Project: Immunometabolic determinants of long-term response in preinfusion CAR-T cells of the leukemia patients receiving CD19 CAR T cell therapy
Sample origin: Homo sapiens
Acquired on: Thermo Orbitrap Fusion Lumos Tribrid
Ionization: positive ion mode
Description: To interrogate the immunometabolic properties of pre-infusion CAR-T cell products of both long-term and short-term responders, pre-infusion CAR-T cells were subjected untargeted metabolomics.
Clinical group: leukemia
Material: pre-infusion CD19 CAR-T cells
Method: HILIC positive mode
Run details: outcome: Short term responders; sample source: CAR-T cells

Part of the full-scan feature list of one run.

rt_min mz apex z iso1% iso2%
0.70 412.3422 9.6e4 - - -
0.71 240.1960 9.2e4 - - -
0.72 127.0749 9.8e4 - - -
0.73 415.9741 1.1e5 - - -
0.73 344.2279 1.0e5 - - -
0.73 263.0947 1.0e5 - - -
0.75 119.0815 2.6e5 - - -
0.77 492.3236 7.2e5 1 27 -
0.77 548.3862 2.9e5 - - -
0.77 290.1055 1.1e5 - - -
0.77 165.1385 1.0e5 - - -
0.77 360.2018 9.8e4 - - -
0.78 419.2349 4.2e5 - - -
0.78 363.1720 2.1e5 - - -
0.79 74.0996 1.5e5 - - -
0.80 110.0712 8.8e5 - - -
0.80 122.0713 5.9e5 - - -
0.80 112.0869 4.5e5 - - -
0.80 100.0505 1.2e5 - - -
0.80 142.0975 1.2e5 - - -
0.80 152.0818 9.7e4 - - -
0.80 684.2026 9.5e4 - - -
0.81 694.3994 5.6e5 - - -
0.81 679.3634 3.8e5 1 36 -
0.81 565.2477 2.9e5 - - -
0.81 616.4785 1.8e5 1 41 -
0.81 70.8113 9.5e5 - - -
0.81 695.3583 5.8e5 - - -
0.81 70.8126 4.9e5 - - -
0.81 610.1841 4.2e5 1 55 -
0.81 70.9228 3.4e5 - - -
0.81 670.4677 3.2e5 1 39 -
0.81 702.2129 2.6e5 1 56 58
0.81 72.7045 2.3e5 - - -
0.81 70.9241 1.6e5 - - -
0.81 630.4945 1.1e5 - - -
0.82 72.7032 4.8e5 - - -
0.82 628.1948 3.7e5 1 53 35
0.82 538.1635 1.7e5 1 48 -
0.82 680.4800 1.7e5 1 56 -
0.82 72.8147 1.2e5 - - -
0.82 425.3783 1.2e5 - - -
0.82 299.0619 1.1e5 - - -
0.83 371.1013 8.1e5 1 41 18
0.83 355.0701 4.9e5 1 27 -
0.83 420.3322 3.0e5 - - -
0.83 554.1759 2.7e5 - - -
0.83 653.4410 2.4e5 1 36 -
0.83 756.3946 2.2e5 1 41 -
0.83 171.1379 2.0e5 - - -
0.83 560.2433 1.9e5 - - -
0.83 248.0590 1.2e5 - - -
0.83 558.3996 1.2e5 - - -
0.83 509.1851 1.1e5 - - -
0.83 429.0890 1.0e5 - - -
0.84 532.4112 5.1e5 - - -
0.84 251.0469 3.3e5 - - -
0.84 589.3271 3.1e5 1 41 -
0.84 223.0638 2.7e5 - - -
0.84 579.1672 2.3e5 - - -
0.84 340.3573 2.2e5 - - -
0.84 445.1202 1.9e5 - - -
0.84 297.0826 1.5e5 - - -
0.84 398.2045 1.5e5 - - -
0.84 682.3632 1.4e5 - - -
0.84 561.2465 1.2e5 - - -
0.84 659.2870 1.2e5 - - -
0.84 311.2584 1.1e5 - - -
0.84 88.1121 9.9e4 - - -
0.84 698.4980 9.5e4 - - -
0.85 113.1072 9.5e5 - - -
0.85 75.0997 9.1e5 - - -
0.85 522.3064 2.3e5 - - -
0.85 505.2804 1.6e5 - - -
0.85 271.1541 1.5e5 - - -
0.85 736.5413 1.0e5 - - -
0.86 399.2507 9.6e5 1 19 -
0.86 140.0817 8.1e5 - - -
0.86 663.4535 6.7e5 - - -
0.86 674.4625 4.4e5 - - -
0.86 149.0822 3.5e5 - - -
0.86 576.4105 2.3e5 - - -
0.86 309.2061 2.1e5 - - -
0.86 267.1228 1.9e5 - - -
0.86 325.2011 1.6e5 - - -
0.86 176.0931 1.5e5 - - -
0.86 596.1935 1.4e5 - - -
0.86 165.0770 1.3e5 - - -
0.86 297.2424 1.3e5 - - -
0.86 154.0975 1.3e5 - - -
0.86 720.3015 1.1e5 - - -
0.87 525.1800 5.8e5 - - -
0.87 690.4573 5.3e5 1 37 -
0.87 386.2091 5.2e5 - - -
0.87 98.9841 4.5e5 - - -
0.87 542.2067 4.4e5 - - -
0.87 313.1201 4.1e5 - - -
0.87 385.3466 4.0e5 1 33 -
0.87 399.1932 3.9e5 - - -
0.87 706.4518 3.3e5 - - -
0.87 612.1864 3.3e5 - - -
0.87 683.3466 2.4e5 - - -
0.87 323.1857 1.8e5 - - -
0.87 432.2591 1.7e5 - - -
0.87 205.1222 1.3e5 - - -
0.87 294.2064 1.3e5 - - -
0.87 577.5189 1.1e5 - - -
0.87 269.2114 1.1e5 - - -
0.87 289.2569 1.1e5 - - -
0.87 407.2792 1.1e5 - - -
0.88 369.1825 8.0e5 1 25 -
0.88 408.2933 3.1e5 - - -
0.88 279.1591 3.1e5 - - -
0.88 507.3004 2.8e5 - - -
0.88 321.2426 2.3e5 - - -
0.88 241.1435 1.6e5 - - -
0.88 253.1799 1.6e5 - - -
0.88 303.2320 1.4e5 - - -
0.89 208.1696 8.2e5 - - -
0.89 376.2594 4.1e5 - - -
0.89 366.3729 3.5e5 - - -
0.89 195.1379 3.0e5 - - -
0.89 383.3307 2.9e5 - - -
0.89 303.3049 2.8e5 - - -
0.89 165.1134 2.6e5 - - -
0.89 350.3263 2.5e5 - - -
0.89 393.2874 2.4e5 - - -
0.89 181.1588 2.3e5 - - -
0.89 312.3265 2.0e5 - - -
0.89 227.1641 1.8e5 - - -
0.89 251.1642 1.8e5 - - -
0.89 418.2438 1.8e5 - - -
0.89 257.1273 1.6e5 - - -
0.89 170.1539 1.5e5 - - -
0.89 311.1857 1.4e5 - - -
0.89 420.2589 1.4e5 - - -
0.89 213.1485 1.4e5 - - -
0.89 137.1073 1.3e5 - - -
0.89 447.3471 1.2e5 - - -
0.89 268.1040 1.1e5 - - -
0.89 229.1434 1.1e5 - - -
0.89 82.0651 1.0e5 - - -
0.89 147.0553 9.0e4 - - -
0.90 198.1852 7.6e5 - - -
0.90 173.1325 6.4e5 - - -
0.90 369.3514 6.3e5 1 33 -
0.90 191.1431 5.0e5 - - -
0.90 259.1692 3.6e5 - - -
0.90 163.1481 3.0e5 - - -
0.90 225.1485 3.0e5 - - -
0.90 380.3523 2.3e5 - - -
0.90 211.1328 2.3e5 - - -
0.90 153.1135 2.2e5 - - -
0.90 254.2479 2.0e5 - - -
0.90 237.1849 2.0e5 - - -
0.90 333.3001 1.9e5 - - -
0.90 320.2070 1.6e5 - - -
0.90 406.2437 1.5e5 - - -
0.90 242.1753 1.4e5 - - -
0.90 268.2633 1.3e5 - - -
0.90 195.1017 1.3e5 - - -
0.90 255.1590 1.3e5 - - -
0.90 382.3678 1.2e5 - - -
0.90 125.0820 1.1e5 - - -
0.90 235.1695 1.1e5 - - -
0.91 395.3630 1.0e6 - - -
0.91 212.2009 6.9e5 - - -
0.91 528.2749 5.8e5 - - -
0.91 126.1025 4.5e5 - - -
0.91 282.2792 3.1e5 - - -
0.91 394.3524 2.6e5 - - -
0.91 337.3108 2.0e5 - - -
0.91 256.2636 2.0e5 - - -
0.91 192.1384 1.9e5 - - -
0.91 135.1167 1.8e5 - - -
0.91 377.3252 1.7e5 - - -
0.91 309.3156 1.7e5 - - -
0.91 376.2331 1.6e5 - - -
0.91 284.2948 1.6e5 - - -
0.91 518.4935 1.5e5 - - -
0.91 159.1166 1.3e5 - - -
0.91 131.0855 1.2e5 - - -
0.91 181.1085 1.1e5 - - -
0.91 511.4360 9.6e4 - - -
0.92 376.3420 6.1e5 - - -
0.92 307.2997 4.4e5 - - -
0.92 509.2798 4.0e5 - - -
0.92 364.3574 3.9e5 - - -
0.92 256.2272 3.0e5 - - -
0.92 400.3058 2.4e5 - - -
0.92 307.2634 2.2e5 - - -
0.92 380.3319 2.1e5 - - -
0.92 227.2119 1.9e5 - - -
0.92 418.3391 1.3e5 - - -
0.92 334.1860 1.3e5 - - -
0.92 319.2841 1.2e5 - - -
0.92 408.3685 1.1e5 - - -
0.92 265.2164 9.0e4 - - -
0.93 257.0574 7.5e5 - - -
0.93 274.0839 4.2e5 - - -
0.93 438.3789 3.0e5 - - -
0.93 210.1852 2.9e5 - - -
0.93 217.1197 2.0e5 - - -
0.94 95.0854 9.5e5 - - -
0.94 326.3055 8.3e5 1 25 -
0.94 348.3109 7.0e5 - - -
0.94 628.1835 5.6e5 - - -
0.94 109.1011 5.5e5 - - -
0.94 211.1693 4.1e5 - - -
0.94 301.2892 4.0e5 - - -
0.94 383.3156 3.9e5 - - -
0.94 481.2488 3.5e5 - - -
0.94 175.1481 3.2e5 - - -
0.94 372.3110 3.0e5 - - -
0.94 298.2742 2.9e5 - - -
0.94 192.1245 2.2e5 - - -
0.94 133.1011 1.9e5 - - -
0.94 468.3316 1.9e5 - - -
0.94 167.0927 1.8e5 - - -
0.94 240.2324 1.6e5 - - -
0.95 299.2583 1.0e6 - - -
0.95 334.3106 9.7e5 1 26 -
0.95 253.2527 8.1e5 - - -
0.95 281.2476 6.9e5 - - -
0.95 296.2586 6.1e5 - - -
0.95 500.2436 5.7e5 - - -
0.95 193.1588 4.2e5 - - -
0.95 417.3363 4.2e5 - - -
0.95 283.1669 4.1e5 - - -
0.95 213.1130 3.6e5 - - -
0.95 317.2840 2.9e5 - - -
0.95 279.2318 2.6e5 - - -
0.95 161.1324 2.1e5 - - -
0.95 151.1117 2.0e5 - - -
0.95 179.1431 2.0e5 - - -
0.95 225.1849 1.9e5 - - -
0.95 159.0804 1.9e5 - - -
0.95 304.1759 1.7e5 - - -
0.95 226.2166 1.6e5 - - -
0.95 251.1279 1.3e5 - - -
0.96 348.2897 8.9e5 1 28 -
0.96 395.2769 7.5e5 - - -
0.96 353.2688 4.5e5 - - -
0.96 263.2370 3.9e5 - - -
0.96 482.4049 3.8e5 - - -
0.96 266.2115 3.5e5 - - -
0.96 399.3253 3.2e5 - - -
0.96 396.3474 2.8e5 - - -
0.96 267.1591 2.5e5 - - -
0.96 291.2685 2.5e5 - - -
0.96 376.3188 2.3e5 - - -
0.96 294.2426 2.2e5 - - -
0.96 299.1490 1.9e5 - - -
0.96 300.2899 1.9e5 - - -
0.96 147.1168 1.7e5 - - -
0.96 278.2477 1.5e5 - - -
0.96 187.1078 1.4e5 - - -
0.96 151.0755 1.4e5 - - -
0.97 366.3003 8.4e5 - - -
0.97 80.0494 7.0e5 - - -
0.97 362.2902 5.1e5 - - -
0.97 179.0928 4.2e5 - - -
0.97 104.0620 4.1e5 - - -
0.97 351.2895 4.1e5 - - -
0.97 106.0651 4.0e5 - - -
0.97 161.0821 3.7e5 - - -
0.97 345.2635 3.5e5 - - -
0.97 138.1025 3.5e5 - - -
0.97 279.1228 3.5e5 - - -
0.97 398.3416 3.3e5 - - -
0.97 99.0746 3.2e5 - - -
0.97 138.0661 2.6e5 - - -
0.97 96.0556 2.5e5 - - -
0.97 107.0604 2.5e5 - - -
0.97 125.0836 2.5e5 - - -
0.97 180.1019 2.4e5 - - -
0.97 181.1223 2.1e5 - - -
0.97 397.3093 2.0e5 - - -
0.97 468.3897 2.0e5 - - -
0.97 150.1026 2.0e5 - - -
0.97 139.1117 1.9e5 - - -
0.97 197.1172 1.8e5 - - -
0.97 166.0975 1.6e5 - - -
0.97 270.2428 1.5e5 - - -
0.97 364.2845 1.5e5 - - -
0.97 148.0871 1.4e5 - - -
0.97 234.1491 1.3e5 - - -
0.98 133.0646 7.2e5 - - -
0.98 122.0713 6.8e5 - - -
0.98 446.2533 6.7e5 - - -
0.98 112.0869 5.0e5 - - -
0.98 103.0542 4.3e5 - - -
0.98 103.8020 4.2e5 - - -
0.98 333.2789 4.2e5 - - -
0.98 263.1279 4.1e5 - - -
0.98 136.0869 4.0e5 - - -
0.98 121.1012 3.9e5 - - -
0.98 115.0541 3.9e5 - - -
0.98 151.0974 3.8e5 - - -
0.98 117.0698 3.8e5 - - -
0.98 132.0807 3.5e5 - - -
0.98 190.1088 3.4e5 - - -
0.98 103.8041 2.8e5 - - -
0.98 253.1434 2.3e5 - - -
0.98 166.0862 2.2e5 - - -
0.98 254.2115 2.1e5 - - -
0.98 79.0416 1.9e5 - - -
0.98 239.1278 1.6e5 - - -
0.98 184.1697 1.6e5 - - -
0.98 195.1016 1.3e5 - - -
0.99 121.0647 8.0e5 - - -
0.99 369.2635 7.1e5 - - -
0.99 103.0753 6.8e5 - - -
0.99 357.3001 6.6e5 - - -
0.99 280.2635 6.4e5 - - -
0.99 202.1085 6.3e5 - - -
0.99 371.3347 6.2e5 - - -
0.99 384.3109 5.7e5 - - -
0.99 453.1676 5.0e5 - - -
0.99 514.2797 4.5e5 - - -
0.99 274.1650 3.9e5 - - -
0.99 113.0596 3.0e5 - - -
0.99 147.1017 2.8e5 - - -
0.99 111.0440 2.6e5 - - -
0.99 147.0652 2.5e5 - - -
0.99 269.1383 2.2e5 - - -
0.99 163.1116 2.0e5 - - -
0.99 378.3156 2.0e5 - - -
0.99 364.2332 1.7e5 - - -
0.99 408.2233 1.7e5 - - -
0.99 302.1966 1.5e5 - - -
0.99 378.2125 1.5e5 - - -
0.99 285.1698 1.3e5 - - -
0.99 155.0815 1.0e5 - - -
1.00 372.3472 9.3e5 - - -
1.00 445.2329 7.8e5 1 32 -
1.00 207.1590 6.6e5 - - -
1.00 409.1754 6.0e5 - - -
1.00 295.2270 3.6e5 - - -
1.00 526.4310 3.4e5 - - -
1.00 265.2530 3.1e5 - - -
1.00 165.0909 2.9e5 - - -
1.00 376.2330 2.6e5 - - -
1.00 277.2165 2.6e5 - - -
1.00 382.2954 2.1e5 - - -
1.00 221.1173 2.0e5 - - -
1.00 380.2282 1.9e5 - - -
1.00 320.2069 1.8e5 - - -
1.01 171.1491 1.0e6 - - -
1.01 445.2464 7.8e5 - - -
1.01 251.1854 5.6e5 - - -
1.01 267.1801 4.6e5 - - -
1.01 179.1067 3.1e5 - - -
1.01 361.2740 3.0e5 - - -
1.01 183.1016 3.0e5 - - -
1.01 570.4572 2.7e5 - - -
1.01 392.2284 2.7e5 - - -
1.01 318.1913 2.7e5 - - -
1.01 237.1487 2.1e5 - - -
1.01 256.1905 1.9e5 - - -
1.02 422.3477 9.8e5 - - -
1.02 97.0647 7.8e5 - - -
1.02 386.3265 7.6e5 - - -
1.02 212.1644 6.2e5 - - -
1.02 297.1335 6.0e5 - - -
1.02 371.2793 5.2e5 - - -
1.02 427.3031 5.1e5 - - -
1.02 139.0752 4.6e5 - - -
1.02 336.2018 4.4e5 - - -
1.02 363.2896 4.4e5 - - -
1.02 111.0804 4.1e5 - - -
1.02 169.0858 3.8e5 - - -
1.02 258.2064 3.7e5 - - -
1.02 125.0597 3.2e5 - - -
1.02 109.0647 3.2e5 - - -
1.02 290.1599 3.1e5 - - -
1.02 155.1067 2.9e5 - - -
1.02 227.1278 2.5e5 - - -
1.02 348.2017 2.5e5 - - -
1.02 200.1645 2.3e5 - - -
1.02 283.1540 2.0e5 - - -
1.02 172.1331 2.0e5 - - -
1.02 337.2738 2.0e5 - - -
1.02 223.1693 1.8e5 - - -
1.02 276.1957 1.8e5 - - -
1.02 225.1122 1.7e5 - - -
1.02 260.1493 1.7e5 - - -
1.03 196.0038 1.0e6 - - -
1.03 199.9992 9.7e5 - - -
1.03 748.5274 9.5e5 - - -
1.03 744.5529 8.4e5 1 62 -
1.03 84.2851 7.0e5 - - -
1.03 770.5671 6.9e5 1 58 -
1.03 747.6092 6.9e5 - - -
1.03 718.5372 6.8e5 - - -
1.03 745.5933 6.8e5 - - -
1.03 766.5366 6.1e5 1 55 -
1.03 84.5107 6.1e5 - - -
1.03 87.3996 6.1e5 - - -
1.03 798.5988 6.0e5 - - -
